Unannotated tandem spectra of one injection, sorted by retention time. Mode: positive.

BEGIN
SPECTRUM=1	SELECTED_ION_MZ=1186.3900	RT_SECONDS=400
184.072 | 21
746.570 | 11
758.568 | 58
759.563 | 10
766.574 | 14
767.579 | 20
768.580 | 11
772.563 | 7
772.585 | 10
780.549 | 29
781.555 | 10
782.569 | 26
784.583 | 100
785.586 | 40
786.583 | 17
796.577 | 23
804.554 | 9
806.562 | 57
807.564 | 19
808.576 | 50
809.578 | 6
830.559 | 25
END

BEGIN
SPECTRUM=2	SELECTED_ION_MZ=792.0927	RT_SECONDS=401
184.074 | 85
606.554 | 3
651.534 | 17
733.611 | 3
734.560 | 3
753.593 | 3
758.566 | 100
759.564 | 3
782.561 | 76
783.571 | 2
784.581 | 74
END

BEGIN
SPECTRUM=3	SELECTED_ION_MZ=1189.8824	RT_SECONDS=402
184.075 | 14
758.573 | 14
759.571 | 9
760.576 | 5
766.569 | 13
767.576 | 4
772.577 | 10
773.586 | 6
784.583 | 100
785.583 | 77
786.590 | 31
787.583 | 8
788.552 | 11
796.590 | 11
797.578 | 4
806.539 | 4
806.566 | 8
807.580 | 5
808.578 | 25
809.579 | 30
810.594 | 43
811.595 | 20
END

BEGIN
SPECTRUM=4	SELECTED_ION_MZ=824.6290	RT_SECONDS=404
184.074 | 14
766.571 | 100
END

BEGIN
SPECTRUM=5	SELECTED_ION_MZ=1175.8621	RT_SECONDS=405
184.074 | 21
732.594 | 11
734.564 | 22
735.560 | 10
758.560 | 52
759.565 | 44
766.571 | 29
767.574 | 19
772.583 | 42
773.582 | 27
782.561 | 19
784.579 | 100
785.582 | 61
786.599 | 23
794.568 | 10
796.563 | 10
806.550 | 32
807.564 | 22
808.572 | 34
809.580 | 19
810.603 | 22
1175.850 | 94
END

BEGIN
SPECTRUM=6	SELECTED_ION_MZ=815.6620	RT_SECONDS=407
184.074 | 47
185.078 | 2
630.545 | 4
632.508 | 7
755.482 | 2
755.506 | 3
756.498 | 39
757.618 | 93
797.643 | 2
797.675 | 2
815.660 | 100
END

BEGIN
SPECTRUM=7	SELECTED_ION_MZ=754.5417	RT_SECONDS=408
184.074 | 8
327.291 | 7
571.526 | 4
613.514 | 77
695.517 | 11
731.603 | 3
742.574 | 2
754.546 | 100
END

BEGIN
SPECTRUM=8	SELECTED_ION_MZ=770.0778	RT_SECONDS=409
125.000 | 3
184.074 | 100
185.077 | 16
186.077 | 2
760.580 | 30
761.585 | 42
762.586 | 22
END

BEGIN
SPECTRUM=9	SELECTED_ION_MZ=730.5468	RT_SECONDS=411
184.073 | 16
550.551 | 2
589.517 | 59
712.594 | 5
730.556 | 100
END

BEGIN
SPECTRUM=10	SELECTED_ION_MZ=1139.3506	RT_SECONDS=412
184.073 | 9
724.484 | 2
734.554 | 3
735.575 | 4
744.598 | 2
756.549 | 3
757.548 | 2
758.164 | 3
758.568 | 36
758.613 | 3
759.578 | 2
760.581 | 100
761.585 | 18
782.559 | 7
783.569 | 5
784.573 | 6
1139.358 | 8
END

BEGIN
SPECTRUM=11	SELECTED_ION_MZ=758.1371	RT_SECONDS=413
125.001 | 2
184.074 | 100
185.078 | 2
END

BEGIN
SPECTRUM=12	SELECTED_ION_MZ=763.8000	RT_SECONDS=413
125.000 | 3
184.074 | 100
185.077 | 47
186.078 | 35
187.081 | 5
761.142 | 5
END

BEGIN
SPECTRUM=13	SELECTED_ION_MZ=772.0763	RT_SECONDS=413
146.983 | 2
184.073 | 100
185.076 | 5
478.330 | 2
504.345 | 2
577.522 | 5
578.512 | 2
599.503 | 12
600.505 | 7
723.491 | 18
724.496 | 11
760.582 | 98
761.585 | 89
762.595 | 3
763.598 | 2
764.609 | 3
766.577 | 5
772.075 | 13
END

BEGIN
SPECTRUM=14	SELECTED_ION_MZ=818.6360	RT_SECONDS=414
184.074 | 16
760.582 | 100
END

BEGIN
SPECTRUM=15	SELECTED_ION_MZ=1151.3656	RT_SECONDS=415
184.073 | 7
599.500 | 2
723.494 | 7
760.579 | 90
761.584 | 13
782.562 | 100
783.565 | 9
1151.357 | 29
END

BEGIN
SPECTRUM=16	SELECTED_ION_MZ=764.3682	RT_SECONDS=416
184.073 | 100
185.076 | 43
186.078 | 40
187.079 | 10
579.533 | 58
623.539 | 9
705.481 | 5
745.568 | 4
750.541 | 4
760.585 | 11
761.584 | 7
END

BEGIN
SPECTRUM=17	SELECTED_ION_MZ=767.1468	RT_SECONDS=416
184.073 | 100
185.077 | 7
583.523 | 2
625.519 | 6
626.521 | 13
707.507 | 5
708.494 | 5
756.590 | 7
757.604 | 2
758.561 | 3
759.552 | 3
760.581 | 15
760.607 | 2
761.567 | 2
END

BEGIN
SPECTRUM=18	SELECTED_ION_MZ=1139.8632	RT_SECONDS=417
184.072 | 10
734.567 | 3
758.560 | 16
759.567 | 9
760.578 | 100
761.552 | 6
761.583 | 34
809.605 | 3
810.604 | 13
1139.879 | 3
END

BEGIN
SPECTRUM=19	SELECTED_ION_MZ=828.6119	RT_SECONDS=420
184.073 | 18
524.381 | 1
770.598 | 16
810.597 | 7
811.604 | 4
812.611 | 2
828.606 | 100
END

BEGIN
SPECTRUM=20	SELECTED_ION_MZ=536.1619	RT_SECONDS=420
73.049 | 3
147.064 | 14
149.044 | 6
207.039 | 2
221.090 | 12
223.062 | 6
225.045 | 2
248.988 | 2
281.053 | 69
297.088 | 2
299.064 | 14
326.965 | 17
341.017 | 9
344.979 | 2
415.035 | 32
503.105 | 34
519.139 | 29
536.166 | 100
END

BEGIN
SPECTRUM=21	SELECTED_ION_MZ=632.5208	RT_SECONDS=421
121.102 | 2
123.117 | 2
135.117 | 2
149.129 | 3
163.152 | 3
177.164 | 3
201.158 | 3
243.211 | 2
261.222 | 8
263.238 | 3
311.253 | 2
333.246 | 7
335.259 | 59
337.273 | 77
339.289 | 4
523.435 | 4
597.483 | 66
615.497 | 93
632.521 | 100
END

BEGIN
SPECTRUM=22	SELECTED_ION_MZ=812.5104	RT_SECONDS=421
125.000 | 4
184.073 | 100
185.077 | 39
186.078 | 15
786.597 | 2
809.989 | 7
END

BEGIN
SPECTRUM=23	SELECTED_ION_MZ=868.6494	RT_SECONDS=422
184.073 | 11
810.598 | 100
868.648 | 16
END

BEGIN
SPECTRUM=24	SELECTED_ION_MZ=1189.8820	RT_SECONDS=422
184.073 | 12
749.501 | 7
758.574 | 4
760.586 | 19
761.584 | 7
770.578 | 5
771.615 | 6
772.596 | 10
782.544 | 9
782.576 | 13
783.608 | 6
786.597 | 100
787.600 | 39
788.592 | 5
806.555 | 5
808.579 | 88
809.580 | 12
810.598 | 28
811.600 | 15
832.584 | 14
833.583 | 10
1189.866 | 62
END

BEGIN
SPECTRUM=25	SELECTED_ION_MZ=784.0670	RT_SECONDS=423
124.999 | 2
184.073 | 100
185.078 | 4
760.580 | 4
761.588 | 6
762.583 | 9
763.597 | 4
END

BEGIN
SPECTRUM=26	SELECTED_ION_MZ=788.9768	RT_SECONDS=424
86.098 | 2
125.000 | 5
184.074 | 100
185.077 | 40
186.078 | 17
786.073 | 6
END

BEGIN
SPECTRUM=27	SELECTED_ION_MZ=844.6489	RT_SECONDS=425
184.074 | 12
786.597 | 100
844.650 | 14
END

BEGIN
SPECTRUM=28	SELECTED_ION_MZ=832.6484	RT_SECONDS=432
184.074 | 14
627.532 | 2
649.514 | 26
773.506 | 28
774.597 | 100
END

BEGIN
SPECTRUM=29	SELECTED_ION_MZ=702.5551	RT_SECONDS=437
266.285 | 3
279.270 | 4
311.258 | 8
313.274 | 18
339.289 | 100
364.262 | 38
390.278 | 9
392.294 | 3
462.297 | 6
561.522 | 33
END

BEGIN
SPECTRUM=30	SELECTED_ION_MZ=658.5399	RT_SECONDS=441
121.100 | 1
133.101 | 2
135.116 | 2
161.132 | 1
171.116 | 2
185.135 | 1
189.164 | 2
201.163 | 2
203.179 | 4
263.235 | 2
267.208 | 4
269.226 | 6
285.221 | 6
287.235 | 9
337.272 | 70
339.288 | 56
359.258 | 10
361.273 | 11
549.464 | 2
623.498 | 45
641.508 | 56
658.536 | 100
END

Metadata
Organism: Homo sapiens
This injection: material: fasted plasma; clinical group: healthy control; method: positive mode QTOF
Dataset: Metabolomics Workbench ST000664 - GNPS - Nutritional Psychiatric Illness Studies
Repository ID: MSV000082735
